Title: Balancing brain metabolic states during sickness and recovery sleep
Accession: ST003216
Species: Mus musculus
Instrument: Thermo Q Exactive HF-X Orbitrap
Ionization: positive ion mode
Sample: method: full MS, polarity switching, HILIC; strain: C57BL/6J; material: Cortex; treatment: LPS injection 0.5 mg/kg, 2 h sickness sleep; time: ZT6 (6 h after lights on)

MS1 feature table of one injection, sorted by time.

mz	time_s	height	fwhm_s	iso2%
345.1053	559	6.0e5	7	-
99.0076	559	5.8e5	10	-
238.9780	559	4.6e5	12	-
304.2876	559	4.2e5	4	-
107.0855	559	3.9e5	18	-
249.1847	559	3.7e5	20	-
70.0287	560	5.2e6	9	-
431.1184	560	5.0e6	7	-
177.0526	560	4.3e6	10	-
184.0694	560	4.1e6	6	-
351.1030	560	3.8e6	8	-
198.0524	560	1.9e6	8	-
138.0582	560	1.8e6	10	-
193.0820	560	1.6e6	9	-
157.0607	560	1.1e6	9	-
439.1044	560	1.0e6	7	-
314.1027	560	8.6e5	7	-
184.0276	560	7.4e5	16	-
358.0116	560	5.6e5	6	-
170.0923	560	5.0e5	12	-
216.0888	560	4.3e5	6	-
251.0871	561	4.8e6	9	-
238.0449	561	3.1e6	11	-
107.0532	561	2.2e6	10	-
214.0111	561	2.1e6	11	-
83.0603	561	2.0e6	8	-
285.1047	561	8.9e5	8	-
159.0418	561	8.9e5	9	-
106.0409	561	7.4e5	8	-
175.0714	561	7.0e5	10	-
254.0186	561	5.9e5	8	-
106.0585	561	5.6e5	8	-
175.3782	561	5.5e5	13	-
294.0401	561	5.3e5	6	-
108.0540	561	5.1e5	6	-
254.0325	561	3.6e5	10	-
110.0569	562	6.0e6	7	-
94.0651	562	8.1e5	19	-
176.7365	562	6.5e5	13	-
106.0414	562	6.1e5	4	-
429.0883	562	6.0e5	11	-
391.2838	562	5.4e5	65	-
166.0974	562	5.3e5	99	-
340.0277	562	5.2e5	14	-
134.0471	563	3.6e6	11	-
210.0872	563	2.0e6	8	-
373.0850	563	1.7e6	10	-
176.0643	563	1.2e6	12	-
176.0403	563	1.2e6	9	-
181.1083	563	9.6e5	6	-
134.0537	563	8.9e5	8	-
198.0872	563	8.4e5	6	-
228.1107	563	7.6e5	7	-
309.1289	563	7.6e5	10	-
247.1663	563	6.9e5	28	-
134.0505	563	6.1e5	10	-
111.0553	563	4.9e5	13	-
134.4971	563	3.4e5	7	-
171.1128	564	4.9e6	64	-
134.0571	564	2.6e6	4	-
158.0488	564	1.4e6	10	-
168.0437	564	1.2e6	9	-
275.0525	564	1.2e6	9	-
282.1010	564	9.8e5	11	-
158.0610	564	7.9e5	7	-
164.0846	564	7.7e5	48	-
310.0086	564	7.7e5	10	-
79.0430	564	7.5e5	9	-
184.0636	564	6.7e5	3	-
323.0015	564	4.9e5	6	-
464.1435	564	3.5e5	7	-
118.0791	565	2.8e6	38	-
252.1075	565	7.4e5	8	-
114.0606	565	6.7e5	7	-
150.0761	565	6.2e5	6	-
488.3939	565	5.8e5	52	-
271.1033	565	5.2e5	18	-
240.1421	565	4.6e5	91	-
111.0805	565	4.4e5	4	-
330.0726	565	4.3e5	19	-
263.0538	565	4.0e5	25	-
193.1335	565	3.4e5	88	-
384.0352	566	6.4e5	6	-
396.0624	566	4.9e5	4	-
388.0764	566	4.4e5	6	-
249.0955	566	3.5e5	4	-
95.0855	566	3.3e5	12	-
325.1060	568	6.8e5	8	-
172.1161	568	3.6e5	93	-
168.0689	568	2.9e5	34	-
282.0702	568	2.8e5	6	-
384.1145	569	2.8e6	9	-
86.0600	569	2.5e6	11	-
278.0632	569	2.1e6	8	-
164.0917	569	1.2e6	8	-
212.1195	569	5.8e5	19	-
482.1974	569	4.7e5	9	-
335.0633	569	4.6e5	9	-
375.0020	569	4.1e5	6	-
390.9617	569	4.1e5	6	-
320.0737	569	4.0e5	7	-
212.0871	569	3.5e5	9	-
171.1491	569	2.4e5	15	-
140.0107	570	5.0e6	8	-
195.0029	570	3.7e6	10	-
125.0709	570	2.0e6	210	-
249.0633	570	1.5e6	13	-
353.0201	570	1.4e6	7	-
302.0631	570	9.6e5	8	-
405.0009	570	9.1e5	8	-
367.0162	570	8.4e5	7	-
248.0528	570	6.5e5	9	-
356.0866	570	6.5e5	8	-
207.1240	570	5.9e5	58	-
284.0525	570	5.9e5	9	-
368.9797	570	5.4e5	7	-
155.0103	570	4.1e5	10	-
252.0725	570	3.8e5	6	-
232.0368	570	3.2e5	9	-
412.9866	570	2.8e5	9	-
199.0173	570	2.7e5	9	-
248.0316	570	2.6e5	8	-
129.1103	570	2.5e5	81	-
190.0474	571	2.8e6	9	-
231.0974	571	2.1e6	9	-
250.9980	571	1.9e6	10	-
176.9614	571	1.0e6	11	-
348.9845	571	8.5e5	8	-
284.2944	571	6.8e5	4	-
458.0802	571	5.6e5	9	-
276.0841	571	4.8e5	8	-
350.9693	571	4.7e5	6	-
327.2525	571	4.4e5	40	-
90.0913	571	4.0e5	54	-
352.0237	571	3.9e5	6	-
505.0418	571	3.4e5	6	-
416.0532	571	2.5e5	11	-
135.1015	572	3.2e6	89	-
97.0284	572	2.3e6	4	-
113.0709	572	1.2e6	8	-
106.0862	572	8.5e5	12	-
519.0378	572	5.5e5	7	-
179.0485	572	2.8e5	17	-
420.1624	572	2.6e5	11	-
693.0154	572	2.4e5	7	-
669.1134	572	2.3e5	4	-
214.0907	573	4.2e6	93	-
497.0562	573	3.1e6	8	-
239.1388	573	3.0e6	97	-
205.0818	573	1.3e6	9	-
112.0505	573	9.2e5	10	-
214.0990	573	7.2e5	79	-
360.1495	573	5.1e5	15	-
264.0392	573	4.4e5	8	-
263.0871	573	4.3e5	8	-
813.1498	573	3.8e5	8	-
557.0229	573	3.4e5	7	-
258.9838	573	3.2e5	11	-
111.0440	573	2.9e5	9	-
70.0651	573	2.3e5	8	-
176.9712	574	2.5e6	10	-
212.0984	574	1.8e6	4	-
649.0783	574	1.7e6	7	-
378.0708	574	8.9e5	8	-
210.1336	574	8.6e5	217	-
245.5624	574	6.8e5	9	-
212.1018	574	6.5e5	4	-
213.0947	574	5.3e5	97	-
671.0601	574	5.1e5	7	-
511.0960	574	4.5e5	8	-
293.0975	574	3.9e5	6	-
360.0602	574	3.4e5	9	-
165.0906	574	3.3e5	7	-
403.0199	574	3.1e5	9	-
362.9986	574	2.8e5	6	-
521.0020	574	2.6e5	6	-
122.0811	575	3.3e6	16	-
347.0247	575	1.7e6	9	-
342.0692	575	8.9e5	8	-
184.0783	575	8.6e5	9	-
184.0690	575	6.7e5	11	-
501.0065	575	5.0e5	7	-
121.0683	576	2.5e6	4	-
336.1397	576	1.8e6	8	-
190.1073	576	1.4e6	215	-
218.1134	576	1.0e6	8	-
212.1010	576	8.4e5	47	-
155.0702	576	2.7e5	80	-
431.0721	578	2.6e5	9	-
126.0219	578	2.5e5	22	-
176.9712	579	3.4e6	4	-
112.5551	579	1.9e6	6	-
234.0769	579	8.4e5	17	-
156.0728	579	5.0e5	9	-
93.0447	579	4.6e5	10	-
582.0605	579	4.6e5	8	-
121.0684	580	4.8e6	7	-
128.1069	580	3.5e6	23	-
171.0053	580	1.3e6	8	-
95.0603	580	1.0e6	8	-
